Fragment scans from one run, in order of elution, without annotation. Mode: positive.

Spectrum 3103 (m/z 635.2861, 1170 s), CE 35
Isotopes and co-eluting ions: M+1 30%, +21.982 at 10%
strong (>30%): 447.2478 617.4906
medium (5-30%): 599.3278 429.2854 488.2032 470.2997 616.8134 519.4495 406.3783 485.3951 452.1487
weak (<5%): 486.4515 467.2934

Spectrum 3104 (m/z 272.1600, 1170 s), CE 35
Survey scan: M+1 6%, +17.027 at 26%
strong (>30%): 173.0681 196.9595
medium (5-30%): 169.0459 217.0078
weak (<5%): 262.8256

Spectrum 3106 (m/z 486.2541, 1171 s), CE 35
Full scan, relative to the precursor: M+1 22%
strong (>30%): 373.1942 258.1172 259.0584 276.0755
medium (5-30%): 388.3058 468.3266 241.0255 339.1956 211.1262 467.4420 321.2337 469.2702 226.1838
weak (<5%): 383.3471 349.1967

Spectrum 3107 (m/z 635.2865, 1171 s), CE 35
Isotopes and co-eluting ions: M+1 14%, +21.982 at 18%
strong (>30%): 447.3018 617.3765
medium (5-30%): 488.2457 470.2637 599.3515 485.4611 452.2445 406.3210 616.4879 519.4124
weak (<5%): 429.3433

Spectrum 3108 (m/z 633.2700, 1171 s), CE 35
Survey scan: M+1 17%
strong (>30%): 615.2507 487.1353 469.1157
medium (5-30%): 597.2619 451.0935 374.0576 243.1444 441.1544 356.1063 423.1272 459.2929 260.2152 535.3260
weak (<5%): 517.3561 579.3936 502.2105 389.3378 371.3290

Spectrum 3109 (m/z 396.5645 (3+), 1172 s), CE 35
strong (>30%): 545.0903
medium (5-30%): 501.4368 536.1208 550.0003 502.0963 521.3912 315.3104 388.1915 363.7941 545.9464 437.4348 384.8465
weak (<5%): 530.6069 435.0381 327.3630 492.9948 646.2148 473.1207 351.8909 873.6851 446.2564

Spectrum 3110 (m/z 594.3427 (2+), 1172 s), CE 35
strong (>30%): 585.6276 873.5908 774.5002 944.6284 501.6362 545.1171 945.6340
medium (5-30%): 646.4064 874.6455 775.5111 414.4585 396.3202 517.3796 315.2672 576.7305 926.5196 653.5856 550.1008 527.3962 244.2622 1001.7767 855.6829

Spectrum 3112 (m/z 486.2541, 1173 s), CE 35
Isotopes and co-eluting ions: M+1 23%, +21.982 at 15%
strong (>30%): 373.1847 258.0991 259.0818 276.1638
medium (5-30%): 241.1161 468.4072 339.1934 210.9894 388.3257 469.3296
weak (<5%): 321.2363 357.2611 226.0586 451.3207 467.4267

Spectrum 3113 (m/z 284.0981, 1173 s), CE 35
strong (>30%): 151.9512
weak (<5%): 170.0553

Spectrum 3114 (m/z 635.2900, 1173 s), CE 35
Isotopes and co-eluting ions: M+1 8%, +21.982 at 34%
strong (>30%): 447.3302 617.3325
medium (5-30%): 470.1824 485.4016 599.2877 488.2208 429.2560 519.3519 406.2698 452.3337
weak (<5%): 616.4766 468.5250 486.5141

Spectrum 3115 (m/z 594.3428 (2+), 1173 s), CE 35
strong (>30%): 944.6208 873.5358 774.4561 585.5263 545.2198 501.3570 646.4941 945.5712
medium (5-30%): 501.9671 414.3550 396.2888 874.6121 244.2922 315.2718 527.7429 775.5798 517.4037 576.5666 586.1785 577.5156 568.2186 463.8214

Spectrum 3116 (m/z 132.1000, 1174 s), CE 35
strong (>30%): 85.9190

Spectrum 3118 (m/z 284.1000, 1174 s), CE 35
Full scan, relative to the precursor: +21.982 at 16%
strong (>30%): 151.9167

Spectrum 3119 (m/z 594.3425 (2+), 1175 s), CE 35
strong (>30%): 585.4369 944.5523 873.5797 774.5383 501.4372 544.9437 414.4581 646.3784 945.6688 775.5723
medium (5-30%): 586.1198 517.4696 527.4648 545.6029 502.0519 396.3923 576.7029 492.6872 315.1404 653.4418 244.2619 874.5998

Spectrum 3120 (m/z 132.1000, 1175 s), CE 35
strong (>30%): 85.9200

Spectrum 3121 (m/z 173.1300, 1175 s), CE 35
strong (>30%): 69.9029 131.9760
medium (5-30%): 127.1402 129.9153 113.8801 164.1446 86.9957 156.1132 115.8464 58.9833
weak (<5%): 143.0749

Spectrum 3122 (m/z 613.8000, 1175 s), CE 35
strong (>30%): 596.4919 604.5101 482.3030 483.2150 549.4845
medium (5-30%): 595.3770 563.7458 597.3915 605.1143 465.3978 557.7484 370.2299 269.1807 515.2887 481.6920 466.2920 239.1608 353.9038 330.1109 605.8189 553.0534 586.1584

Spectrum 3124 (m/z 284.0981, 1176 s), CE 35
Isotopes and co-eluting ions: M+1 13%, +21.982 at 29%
strong (>30%): 151.9601

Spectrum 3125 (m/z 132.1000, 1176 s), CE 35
strong (>30%): 85.8937

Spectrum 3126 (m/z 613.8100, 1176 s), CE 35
strong (>30%): 605.0438 572.1520 483.2703 596.2482 329.9545 534.3832
medium (5-30%): 352.3736 478.8315 451.5149 481.4852 465.5563 370.2679 449.7394

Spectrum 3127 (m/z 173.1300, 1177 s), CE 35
strong (>30%): 69.9730 154.9456
medium (5-30%): 87.0830 112.8948 75.0547

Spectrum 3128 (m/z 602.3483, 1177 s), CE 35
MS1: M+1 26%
strong (>30%): 585.3986 471.2901 584.3616 454.3273 244.0726 453.2417 375.1697 325.1775
medium (5-30%): 489.3908 343.2916 474.3586 567.3921 436.2994 586.3907 357.2269 326.1805 456.4113 226.0783 426.3144 408.4712 472.3749 358.1758

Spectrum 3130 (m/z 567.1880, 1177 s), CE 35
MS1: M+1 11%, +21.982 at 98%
strong (>30%): 284.1172
medium (5-30%): 306.1032 436.1750 549.2261 558.5154 307.1523
weak (<5%): 533.8526 435.0250 523.2831

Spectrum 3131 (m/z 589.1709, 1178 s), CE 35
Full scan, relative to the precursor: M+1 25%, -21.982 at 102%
strong (>30%): 306.0965
medium (5-30%): 580.0888
weak (<5%): 174.0920

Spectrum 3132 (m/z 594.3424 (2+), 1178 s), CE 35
strong (>30%): 585.5650 873.5686 774.4869 944.6314 501.6946 545.0635
medium (5-30%): 414.4263 646.4411 945.6596 775.4626 586.5143 874.6541 396.4993 517.5343 758.4044 545.9570 315.2816 647.4770 946.6135 446.2209 244.1480 463.3103

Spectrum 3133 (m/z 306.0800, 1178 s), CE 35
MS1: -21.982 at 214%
strong (>30%): 173.9815

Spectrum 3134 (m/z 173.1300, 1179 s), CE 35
strong (>30%): 69.9720 132.0203 154.9714
medium (5-30%): 127.0301 144.9759 167.2009 100.9036
weak (<5%): 116.0779 109.0365 136.9803

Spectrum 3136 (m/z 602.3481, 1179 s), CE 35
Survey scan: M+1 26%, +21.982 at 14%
strong (>30%): 585.3931 584.4175 471.3488 453.2906 244.1171 454.3681 343.2173 436.2777 489.3566 375.1683 567.4348
medium (5-30%): 325.2388 443.3444 474.2123 456.2250 226.1888 357.2377 556.4631 566.4078 435.3799 243.2207 411.2848

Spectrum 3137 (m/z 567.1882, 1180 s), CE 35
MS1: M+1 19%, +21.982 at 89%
strong (>30%): 284.0580
medium (5-30%): 306.1330 436.1267 549.2110
weak (<5%): 435.1638 501.3026 513.1715

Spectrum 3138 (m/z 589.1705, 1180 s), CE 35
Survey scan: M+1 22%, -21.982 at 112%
strong (>30%): 306.0732
weak (<5%): 580.2480

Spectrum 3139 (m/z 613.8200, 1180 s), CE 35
strong (>30%): 482.0001 596.3093 595.3506
medium (5-30%): 597.5095 499.8264 568.4795 558.0440 239.2016 269.2734 547.2537 480.2211 571.4554 485.2972 358.1321 483.1655 515.2916 581.2361 548.3141 549.4769 329.1852 567.2951 516.2737

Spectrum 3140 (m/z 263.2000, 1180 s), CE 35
strong (>30%): 131.9030 245.0809 181.1418
medium (5-30%): 150.0640 222.0213 228.0478 164.9812 246.0409 235.0263
weak (<5%): 207.0264

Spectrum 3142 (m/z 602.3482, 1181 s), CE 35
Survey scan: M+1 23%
strong (>30%): 585.3492 471.2771 584.3663 453.4600 244.0275 454.3393 489.4330 325.1996 375.2126 436.2881 567.4819 556.3955 426.3285
medium (5-30%): 443.3307 435.3856 343.2090 357.2640 474.2576 439.2491 566.4974 411.0790 456.2720

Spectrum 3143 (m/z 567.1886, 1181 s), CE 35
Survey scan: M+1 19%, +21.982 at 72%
strong (>30%): 284.0101
medium (5-30%): 436.1620 306.0587 549.2862 523.3083
weak (<5%): 307.1427 548.4067 468.5555

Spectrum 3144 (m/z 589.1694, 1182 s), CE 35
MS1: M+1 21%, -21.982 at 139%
strong (>30%): 306.0880
weak (<5%): 173.9830 571.5846

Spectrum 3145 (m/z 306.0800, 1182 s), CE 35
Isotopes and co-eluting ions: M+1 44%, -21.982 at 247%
strong (>30%): 174.0365

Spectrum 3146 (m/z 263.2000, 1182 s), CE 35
strong (>30%): 245.0362 131.9410 149.9866 221.8833
medium (5-30%): 248.8921 86.0662 248.1199 217.0497 116.0327 246.0055 179.9599 146.8158
weak (<5%): 164.8136 190.8386 254.7577

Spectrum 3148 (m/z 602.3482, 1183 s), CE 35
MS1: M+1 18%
strong (>30%): 585.4885 584.4125 471.2549 454.3450 453.3096 244.1161 375.2208 567.4140 489.3770 436.3167 357.2267 426.3766 325.1943
medium (5-30%): 435.5088 474.1583 343.1689 226.0986 456.2227 566.3265 411.2671 243.0516 443.3870

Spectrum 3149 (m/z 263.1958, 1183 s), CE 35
strong (>30%): 132.0230 245.1498 247.8939 150.0035 221.8996 248.9879 254.7868
medium (5-30%): 246.2499 235.0614 226.7971 148.0033 85.9507 185.2062 217.0223 238.8503 181.2126 194.7876
weak (<5%): 87.1173

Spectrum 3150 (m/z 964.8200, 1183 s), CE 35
strong (>30%): 866.3879 900.3891 832.6642 833.2691 682.4174 878.6514 902.6966 705.3973 947.6158 410.2515 845.8553
medium (5-30%): 674.5583 623.0250 717.4157 915.3105 695.9774 495.6044

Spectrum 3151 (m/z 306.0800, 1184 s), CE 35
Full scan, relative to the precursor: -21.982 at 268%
strong (>30%): 174.0449

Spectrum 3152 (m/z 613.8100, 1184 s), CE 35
strong (>30%): 482.2074 596.5005 483.0063 515.3231 422.2621 568.8472 330.0665 595.4679
medium (5-30%): 599.7133 455.1981 525.2422 524.3159 481.2603 583.5877 565.0215 498.7855 597.5661 484.2630 606.0966 449.8625 435.8634 513.2198

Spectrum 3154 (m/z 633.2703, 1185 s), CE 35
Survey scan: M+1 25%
strong (>30%): 487.1248 615.3268 469.1859
medium (5-30%): 597.2061 350.2667 374.1442 356.0145 423.2521 260.2091 441.0538 451.1182 459.1205 243.1766 502.3352
weak (<5%): 614.5109 365.2751

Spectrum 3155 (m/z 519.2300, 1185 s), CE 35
strong (>30%): 354.0714 259.1803 501.3058 277.1161 372.1452 225.0743 483.3163
medium (5-30%): 241.0908 465.2480 197.1064 326.1916 500.6938 148.0876
weak (<5%): 243.0752 215.2328 389.3130

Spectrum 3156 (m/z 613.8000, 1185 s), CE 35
strong (>30%): 483.2225 604.6376 482.4615 484.2246 481.5158 370.1126 595.3840 564.4321
medium (5-30%): 352.2938 448.3867 550.3658 548.3648 480.4496 455.2807 422.2119 329.0146 567.4805 308.3434 578.3729 387.0671 552.2639 568.8076

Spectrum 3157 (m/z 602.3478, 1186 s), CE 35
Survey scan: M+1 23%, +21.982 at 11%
strong (>30%): 585.4063 471.3184 454.2840 453.2933 584.4388 244.0453 325.2079
medium (5-30%): 567.4246 375.1334 436.3277 489.3265 474.2932 343.2256 586.3642 357.1519 443.4355 472.3449 556.4641 426.2725 297.2012 243.0821 566.4430

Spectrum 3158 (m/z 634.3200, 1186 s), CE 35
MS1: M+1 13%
strong (>30%): 485.3674 519.4067 406.3801
medium (5-30%): 616.3892 617.3818 488.2946 467.4745 470.2098 278.2125 357.3718 468.3584 598.3663 599.4908 260.1006 452.1895 261.1436 339.1489 487.2743 503.3805 469.2522 615.0760 450.3059

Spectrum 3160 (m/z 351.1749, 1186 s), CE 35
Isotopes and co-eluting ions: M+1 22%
strong (>30%): 220.1060
weak (<5%): 132.0334 289.2784

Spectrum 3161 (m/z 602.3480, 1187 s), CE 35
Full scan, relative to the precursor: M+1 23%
strong (>30%): 585.3880 584.4209 471.3045 454.3115 244.0120 375.1844 453.2748 436.2800 325.2583
medium (5-30%): 343.2241 567.3857 489.3538 586.4365 357.2100 474.2412 226.0102 566.3973 358.0924 435.3442 243.0886 472.3436 443.3997

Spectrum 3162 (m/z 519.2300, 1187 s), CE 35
strong (>30%): 354.1765 259.0498 277.1215 501.3015 372.2119
medium (5-30%): 225.0485 483.3887 500.6588 241.1186 326.0025 148.0559 196.9510
weak (<5%): 389.8541 243.0884

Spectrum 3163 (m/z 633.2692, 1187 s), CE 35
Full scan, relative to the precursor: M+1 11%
strong (>30%): 487.2676 469.2255 615.2429
medium (5-30%): 451.0735 374.1823 597.1817 423.2162 356.2567 440.9432 243.0726 260.1075 350.1547 616.1499 459.2910
weak (<5%): 365.2620 502.2161 589.3648

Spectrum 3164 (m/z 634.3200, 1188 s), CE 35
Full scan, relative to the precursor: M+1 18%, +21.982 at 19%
strong (>30%): 485.3925 519.4370 616.1326 488.3157 617.4564 406.3302 486.9999
medium (5-30%): 357.1356 598.4451 468.4987 388.2003 470.2815 467.5505 259.9947 442.1393 278.2990 375.0106 339.2616 261.1093 571.1069 452.2864 599.5760

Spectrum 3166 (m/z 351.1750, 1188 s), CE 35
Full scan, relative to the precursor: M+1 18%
strong (>30%): 220.0083
weak (<5%): 317.8433

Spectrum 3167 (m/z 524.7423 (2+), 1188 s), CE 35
strong (>30%): 476.0176

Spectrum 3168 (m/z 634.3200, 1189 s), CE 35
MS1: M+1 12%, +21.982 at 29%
strong (>30%): 485.3919 406.3052 519.4007 617.3751 616.2593 470.1948
medium (5-30%): 488.1989 487.2927 467.3026 278.0854 357.2134 261.1772 260.1705 469.0681 468.3257 599.4656 615.3378 339.4058 598.1682
weak (<5%): 356.1082 452.1259 441.9260

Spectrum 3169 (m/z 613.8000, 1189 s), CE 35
strong (>30%): 483.1902 595.3771 569.1816 549.0083 481.6539 282.2222 426.4445 522.7889 577.2946 455.1735 596.2944 581.1382
medium (5-30%): 370.0601 494.4081 539.3687 520.4911 552.5381 516.3431 497.0598 415.3269 483.9610 389.4453

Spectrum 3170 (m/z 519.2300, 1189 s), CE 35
strong (>30%): 354.1666 259.1274 277.2024 501.2023 372.1796 225.0150 483.3165
medium (5-30%): 241.0862 500.5621 326.1412 197.1841 465.1310
weak (<5%): 148.0266 509.3040 243.0733 213.0614

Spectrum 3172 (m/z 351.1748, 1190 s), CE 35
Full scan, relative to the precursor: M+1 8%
strong (>30%): 220.0592
weak (<5%): 132.0684 201.9480 318.1245

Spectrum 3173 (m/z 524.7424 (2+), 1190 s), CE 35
strong (>30%): 476.0165

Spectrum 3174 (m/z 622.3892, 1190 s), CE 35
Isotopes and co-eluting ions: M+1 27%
strong (>30%): 441.3754 604.4009
medium (5-30%): 381.3121 586.4734 494.4794 605.5219 310.1862 313.2088 491.1446 200.1629 295.2160
weak (<5%): 346.3854 476.4009 423.7932

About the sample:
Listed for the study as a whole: food metagenome, blank sample
Acquired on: LTQ-FT (Thermo Fisher Scientific)
Run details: organism: food metagenome; food: Cheeses (processed)
Title: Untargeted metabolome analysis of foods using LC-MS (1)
